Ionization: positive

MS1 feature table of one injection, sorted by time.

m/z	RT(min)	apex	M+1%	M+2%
663.671	16.44	2.8e1	-	-
539.537	16.44	2.7e1	-	-
649.656	16.44	2.7e1	-	-
597.617	16.44	2.6e1	-	-
223.989	16.44	1.8e1	-	-
401.943	16.44	1.2e1	-	-
667.682	16.44	1.1e1	-	-
520.490	16.45	2.3e1	-	-
645.614	16.45	2.0e1	-	-
102.092	16.45	1.5e1	-	-
145.959	16.45	1.3e1	-	-
626.660	16.45	1.3e1	-	-
472.334	16.45	9.1e0	-	-
574.539	16.46	3.0e1	-	-
525.532	16.46	2.0e1	-	-
556.582	16.46	2.0e1	-	-
653.692	16.46	1.4e1	-	-
391.290	16.46	1.3e1	-	-
514.519	16.46	1.2e1	-	-
742.716	16.46	1.0e1	-	-
639.218	16.46	3.5e1	-	-
630.593	16.46	3.3e1	-	-
427.298	16.46	3.1e1	-	-
645.628	16.46	1.9e1	-	-
186.975	16.46	1.2e1	-	-
576.548	16.47	4.3e1	-	-
562.534	16.47	4.1e1	-	-
614.556	16.47	3.0e1	-	-
628.581	16.47	2.4e1	-	-
140.996	16.47	1.9e1	-	-
570.599	16.47	1.6e1	-	-
704.695	16.47	1.6e1	-	-
509.493	16.47	1.1e1	-	-
362.935	16.47	9.1e0	-	-
618.606	16.48	4.4e1	-	-
638.224	16.48	2.9e1	-	-
622.438	16.48	1.5e1	-	-
359.239	16.48	1.4e1	-	-
504.467	16.48	1.2e1	-	-
495.472	16.48	1.0e1	-	-
184.985	16.49	2.5e1	-	-
512.510	16.49	2.2e1	-	-
533.475	16.49	1.1e1	-	-
715.199	16.49	1.0e1	-	-
142.100	16.49	8.2e0	-	-
550.537	16.50	4.9e1	40	-
538.529	16.50	4.3e1	-	-
536.516	16.50	3.8e1	-	-
471.332	16.50	2.4e1	-	-
661.648	16.50	2.0e1	-	-
492.448	16.50	1.6e1	-	-
589.552	16.50	1.6e1	-	-
670.616	16.51	2.6e1	-	-
686.674	16.51	2.3e1	-	-
567.359	16.51	1.7e1	-	-
236.986	16.51	1.1e1	-	-
646.617	16.51	3.8e1	-	-
586.526	16.51	2.0e1	-	-
587.542	16.51	1.2e1	-	-
691.699	16.51	1.1e1	-	-
618.592	16.52	4.7e1	-	-
229.147	16.52	3.3e1	-	-
574.535	16.52	2.8e1	-	-
633.623	16.52	2.7e1	-	-
534.500	16.52	2.7e1	-	-
535.505	16.52	2.0e1	-	-
647.643	16.52	2.0e1	-	-
656.605	16.52	1.9e1	-	-
616.160	16.52	1.4e1	-	-
498.910	16.52	1.2e1	-	-
526.537	16.53	3.9e1	-	-
540.548	16.53	3.8e1	-	-
624.641	16.53	3.8e1	-	-
129.987	16.53	3.1e1	-	-
443.335	16.53	2.3e1	-	-
556.579	16.53	2.0e1	-	-
532.490	16.53	1.8e1	-	-
173.079	16.53	1.4e1	-	-
365.885	16.53	1.1e1	-	-
480.447	16.53	1.1e1	-	-
105.955	16.53	1.0e1	-	-
636.639	16.54	4.5e1	-	-
610.628	16.54	3.7e1	-	-
548.519	16.54	3.6e1	42	-
602.570	16.54	3.2e1	-	-
676.673	16.54	3.0e1	-	-
630.603	16.54	2.8e1	-	-
700.667	16.54	2.1e1	-	-
661.493	16.54	1.6e1	-	-
609.616	16.55	3.1e1	-	-
567.574	16.55	2.8e1	-	-
512.519	16.55	2.5e1	-	-
577.551	16.55	2.5e1	-	-
563.541	16.55	2.1e1	-	-
217.102	16.55	1.9e1	-	-
616.584	16.56	3.2e1	-	-
560.518	16.56	2.4e1	-	-
427.300	16.56	2.3e1	-	-
304.972	16.56	2.2e1	-	-
649.648	16.56	2.2e1	-	-
